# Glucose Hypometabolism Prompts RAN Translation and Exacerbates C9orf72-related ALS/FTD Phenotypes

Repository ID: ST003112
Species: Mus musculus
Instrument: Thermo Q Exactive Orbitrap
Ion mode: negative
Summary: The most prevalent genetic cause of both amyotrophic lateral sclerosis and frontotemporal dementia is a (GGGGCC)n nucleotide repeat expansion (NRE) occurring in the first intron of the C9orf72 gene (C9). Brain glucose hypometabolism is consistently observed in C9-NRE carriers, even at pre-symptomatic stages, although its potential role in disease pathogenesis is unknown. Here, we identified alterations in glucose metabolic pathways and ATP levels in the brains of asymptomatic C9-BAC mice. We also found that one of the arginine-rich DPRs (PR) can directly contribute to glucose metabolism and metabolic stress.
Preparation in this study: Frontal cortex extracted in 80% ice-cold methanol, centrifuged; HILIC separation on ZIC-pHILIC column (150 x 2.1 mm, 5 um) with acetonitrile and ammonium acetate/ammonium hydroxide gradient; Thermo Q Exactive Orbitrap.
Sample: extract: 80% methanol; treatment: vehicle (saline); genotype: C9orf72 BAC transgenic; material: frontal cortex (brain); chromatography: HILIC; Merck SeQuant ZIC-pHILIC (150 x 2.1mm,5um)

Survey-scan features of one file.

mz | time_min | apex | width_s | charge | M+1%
183.027 | 8.54 | 2.5e4 | 6 | - | -
196.074 | 8.54 | 2.4e4 | 6 | - | -
286.078 | 8.54 | 2.3e4 | 12 | - | -
118.030 | 8.54 | 2.1e4 | 9 | - | -
349.125 | 8.56 | 2.1e5 | 9 | 1 | 16
303.054 | 8.56 | 7.9e4 | 6 | - | -
253.093 | 8.56 | 5.5e4 | 13 | - | -
256.059 | 8.56 | 5.1e4 | 13 | - | -
205.071 | 8.56 | 4.2e4 | 10 | - | -
338.109 | 8.56 | 2.4e4 | 10 | - | -
234.158 | 8.56 | 2.3e4 | 46 | - | -
175.024 | 8.58 | 2.3e5 | 7 | - | -
206.103 | 8.58 | 2.2e5 | 10 | - | -
280.103 | 8.58 | 1.8e5 | 6 | - | -
220.082 | 8.58 | 1.5e5 | 7 | - | -
308.098 | 8.58 | 1.2e5 | 7 | - | -
169.098 | 8.58 | 1.1e5 | 9 | - | -
291.156 | 8.58 | 8.0e4 | 5 | - | -
263.041 | 8.58 | 7.1e4 | 7 | - | -
252.145 | 8.58 | 6.8e4 | 6 | - | -
223.082 | 8.58 | 5.9e4 | 15 | - | -
413.178 | 8.58 | 4.3e4 | 7 | - | -
219.098 | 8.58 | 3.6e4 | 7 | - | -
200.087 | 8.58 | 3.1e4 | 6 | - | -
202.072 | 8.58 | 2.9e4 | 15 | - | -
118.014 | 8.58 | 2.7e4 | 12 | - | -
103.003 | 8.58 | 2.5e4 | 35 | - | -
310.114 | 8.58 | 2.5e4 | 6 | - | -
113.991 | 8.58 | 2.1e4 | 22 | - | -
154.062 | 8.58 | 2.0e4 | 9 | - | -
263.097 | 8.60 | 2.5e5 | 6 | - | -
347.025 | 8.60 | 1.6e5 | 11 | 1 | 15
198.090 | 8.60 | 1.1e5 | 6 | - | -
225.109 | 8.60 | 8.6e4 | 7 | - | -
209.066 | 8.60 | 6.8e4 | 11 | - | -
294.130 | 8.60 | 6.1e4 | 5 | - | -
160.061 | 8.60 | 3.7e4 | 12 | - | -
167.002 | 8.60 | 3.7e4 | 29 | - | -
169.062 | 8.60 | 3.2e4 | 29 | - | -
250.056 | 8.60 | 3.0e4 | 15 | - | -
238.129 | 8.60 | 3.0e4 | 6 | - | -
361.088 | 8.60 | 2.7e4 | 9 | - | -
113.989 | 8.60 | 2.4e4 | 28 | - | -
184.074 | 8.60 | 2.3e4 | 7 | - | -
100.012 | 8.60 | 2.2e4 | 44 | - | -
228.083 | 8.62 | 8.4e4 | 7 | - | -
364.052 | 8.62 | 6.4e4 | 10 | - | -
284.081 | 8.62 | 4.5e4 | 12 | - | -
266.088 | 8.62 | 3.5e4 | 6 | - | -
195.044 | 8.62 | 2.9e4 | 10 | - | -
172.025 | 8.62 | 2.8e4 | 12 | - | -
269.087 | 8.62 | 2.5e4 | 9 | - | -
367.135 | 8.62 | 2.0e4 | 6 | - | -
343.187 | 8.64 | 1.1e5 | 10 | - | -
143.991 | 8.64 | 7.7e4 | 15 | - | -
283.029 | 8.64 | 7.1e4 | 25 | - | -
401.156 | 8.64 | 2.7e4 | 6 | - | -
470.200 | 8.64 | 2.6e4 | 7 | - | -
425.190 | 8.64 | 2.2e4 | 9 | - | -
141.985 | 8.64 | 2.0e4 | 14 | - | -
253.031 | 8.66 | 2.5e5 | 21 | 1 | 9
272.062 | 8.66 | 4.8e4 | 15 | - | -
329.171 | 8.66 | 3.7e4 | 9 | - | -
82.972 | 8.66 | 2.4e4 | 22 | - | -
84.990 | 8.66 | 2.4e4 | 19 | - | -
123.989 | 8.66 | 2.4e4 | 12 | - | -
346.161 | 8.66 | 2.1e4 | 6 | - | -
242.051 | 8.68 | 2.5e5 | 11 | 1 | 8
163.025 | 8.68 | 2.4e5 | 19 | 1 | 6
160.977 | 8.68 | 3.9e4 | 15 | - | -
112.012 | 8.68 | 2.9e4 | 41 | - | -
187.010 | 8.70 | 1.5e5 | 17 | 1 | 13
146.966 | 8.70 | 1.3e5 | 7 | - | -
188.972 | 8.70 | 7.1e4 | 12 | - | -
236.953 | 8.70 | 4.9e4 | 18 | - | -
284.990 | 8.70 | 4.5e4 | 14 | - | -
172.994 | 8.70 | 2.7e4 | 10 | - | -
237.950 | 8.70 | 2.6e4 | 15 | - | -
220.018 | 8.70 | 2.2e4 | 15 | - | -
262.069 | 8.72 | 1.4e5 | 15 | - | -
256.086 | 8.72 | 7.8e4 | 20 | - | -
80.975 | 8.72 | 6.8e4 | 20 | - | -
142.975 | 8.72 | 6.0e4 | 21 | - | -
372.093 | 8.72 | 5.2e4 | 12 | - | -
225.061 | 8.72 | 5.0e4 | 17 | - | -
360.130 | 8.72 | 4.3e4 | 11 | - | -
217.029 | 8.72 | 4.2e4 | 15 | - | -
209.004 | 8.72 | 3.8e4 | 16 | - | -
344.072 | 8.72 | 3.2e4 | 15 | - | -
265.044 | 8.72 | 2.6e4 | 7 | - | -
420.058 | 8.72 | 2.4e4 | 7 | - | -
366.993 | 8.72 | 2.3e4 | 9 | - | -
135.050 | 8.72 | 2.2e4 | 67 | - | -
338.057 | 8.72 | 2.1e4 | 9 | - | -
291.007 | 8.72 | 2.1e4 | 12 | - | -
215.033 | 8.74 | 1.2e5 | 15 | - | -
354.083 | 8.74 | 6.7e4 | 14 | - | -
365.036 | 8.74 | 6.0e4 | 40 | - | -
383.122 | 8.74 | 4.2e4 | 9 | - | -
106.022 | 8.74 | 3.4e4 | 25 | - | -
326.110 | 8.74 | 2.8e4 | 17 | - | -
219.014 | 8.76 | 2.4e5 | 20 | - | -
89.047 | 8.76 | 8.0e4 | 15 | - | -
218.963 | 8.76 | 7.8e4 | 15 | - | -
203.067 | 8.76 | 7.7e4 | 13 | - | -
201.113 | 8.76 | 7.3e4 | 11 | - | -
354.031 | 8.76 | 5.2e4 | 13 | - | -
248.054 | 8.76 | 5.2e4 | 11 | - | -
199.072 | 8.76 | 3.6e4 | 12 | - | -
225.055 | 8.76 | 3.3e4 | 14 | - | -
196.011 | 8.76 | 2.6e4 | 16 | - | -
278.043 | 8.76 | 2.1e4 | 6 | - | -
126.019 | 8.78 | 1.4e5 | 28 | - | -
118.918 | 8.78 | 8.4e4 | 19 | - | -
237.025 | 8.78 | 3.5e4 | 17 | - | -
139.999 | 8.78 | 2.3e4 | 29 | - | -
338.073 | 8.81 | 2.5e5 | 11 | 1 | 13
159.077 | 8.81 | 2.1e5 | 13 | 1 | 9
144.030 | 8.81 | 2.1e5 | 15 | - | -
133.050 | 8.81 | 4.0e4 | 13 | - | -
180.087 | 8.81 | 3.4e4 | 15 | - | -
256.093 | 8.81 | 2.4e4 | 9 | - | -
192.033 | 8.83 | 8.9e4 | 13 | - | -
320.011 | 8.83 | 6.6e4 | 11 | - | -
336.057 | 8.83 | 6.3e4 | 11 | - | -
197.012 | 8.83 | 4.6e4 | 14 | - | -
132.066 | 8.83 | 2.5e4 | 11 | - | -
317.995 | 8.83 | 2.5e4 | 9 | - | -
241.080 | 8.83 | 2.4e4 | 9 | - | -
292.031 | 8.83 | 2.0e4 | 36 | - | -
171.077 | 8.85 | 4.0e4 | 43 | - | -
242.043 | 8.85 | 2.3e4 | 13 | - | -
311.062 | 8.87 | 5.1e4 | 10 | - | -
193.035 | 8.87 | 4.1e4 | 38 | - | -
365.085 | 8.87 | 2.7e4 | 8 | - | -
138.023 | 8.87 | 2.6e4 | 9 | - | -
138.056 | 8.87 | 2.5e4 | 39 | - | -
202.012 | 8.89 | 2.3e5 | 13 | - | -
229.997 | 8.89 | 4.7e4 | 48 | - | -
201.004 | 8.89 | 2.8e4 | 18 | - | -
253.009 | 8.89 | 2.2e4 | 8 | - | -
359.038 | 8.91 | 2.2e5 | 10 | 1 | 11
267.025 | 8.91 | 1.7e5 | 10 | - | -
436.964 | 8.91 | 1.5e5 | 9 | 1 | 18
228.000 | 8.91 | 1.3e5 | 47 | - | -
389.049 | 8.91 | 1.1e5 | 6 | - | -
350.109 | 8.91 | 9.7e4 | 10 | - | -
349.028 | 8.91 | 5.2e4 | 10 | - | -
157.014 | 8.91 | 4.5e4 | 18 | - | -
375.033 | 8.91 | 4.3e4 | 8 | - | -
134.865 | 8.91 | 2.7e4 | 25 | - | -
343.011 | 8.91 | 2.5e4 | 8 | - | -
141.022 | 8.91 | 2.3e4 | 13 | - | -
182.057 | 8.91 | 2.3e4 | 9 | - | -
142.014 | 8.91 | 2.1e4 | 78 | - | -
266.015 | 8.91 | 2.1e4 | 14 | - | -
514.941 | 8.91 | 2.1e4 | 6 | - | -
137.035 | 8.93 | 3.0e5 | 13 | - | -
157.050 | 8.93 | 8.4e4 | 47 | - | -
376.065 | 8.93 | 7.0e4 | 9 | - | -
125.900 | 8.93 | 6.4e4 | 29 | - | -
395.046 | 8.93 | 3.1e4 | 9 | - | -
393.032 | 8.93 | 3.1e4 | 8 | - | -
96.987 | 8.93 | 2.6e4 | 51 | - | -
215.067 | 8.93 | 2.3e4 | 9 | - | -
323.065 | 8.93 | 2.1e4 | 5 | - | -
168.078 | 8.95 | 7.0e4 | 10 | - | -
124.984 | 8.95 | 4.2e4 | 18 | - | -
110.985 | 8.95 | 2.6e4 | 9 | - | -
152.996 | 8.95 | 2.3e4 | 8 | - | -
173.093 | 8.97 | 1.7e5 | 13 | - | -
163.061 | 8.97 | 6.0e4 | 14 | - | -
173.082 | 8.97 | 5.3e4 | 20 | - | -
367.100 | 8.97 | 4.3e4 | 9 | - | -
381.067 | 8.97 | 2.2e4 | 10 | - | -
155.046 | 9.00 | 1.7e5 | 15 | - | -
176.002 | 9.00 | 3.1e4 | 14 | - | -
141.011 | 9.00 | 2.9e4 | 65 | - | -
119.039 | 9.00 | 2.5e4 | 8 | - | -
103.957 | 9.00 | 2.0e4 | 42 | - | -
329.018 | 9.02 | 7.4e4 | 10 | - | -
158.046 | 9.02 | 4.4e4 | 46 | - | -
175.072 | 9.02 | 3.7e4 | 14 | - | -
233.078 | 9.02 | 3.1e4 | 10 | - | -
228.099 | 9.02 | 2.4e4 | 10 | - | -
172.098 | 9.02 | 2.2e4 | 20 | - | -
165.030 | 9.02 | 2.0e4 | 44 | - | -
217.048 | 9.04 | 1.2e5 | 14 | - | -
381.009 | 9.04 | 4.6e4 | 45 | - | -
167.035 | 9.04 | 3.6e4 | 116 | - | -
285.045 | 9.04 | 3.4e4 | 14 | - | -
244.067 | 9.04 | 2.6e4 | 15 | - | -
158.989 | 9.04 | 2.4e4 | 39 | - | -
244.119 | 9.04 | 2.3e4 | 13 | - | -
300.953 | 9.06 | 1.8e5 | 14 | - | -
241.093 | 9.06 | 5.5e4 | 17 | - | -
106.981 | 9.06 | 5.1e4 | 14 | - | -
315.039 | 9.06 | 4.5e4 | 10 | - | -
363.023 | 9.06 | 3.5e4 | 14 | - | -
299.955 | 9.08 | 1.7e5 | 15 | 1 | 19
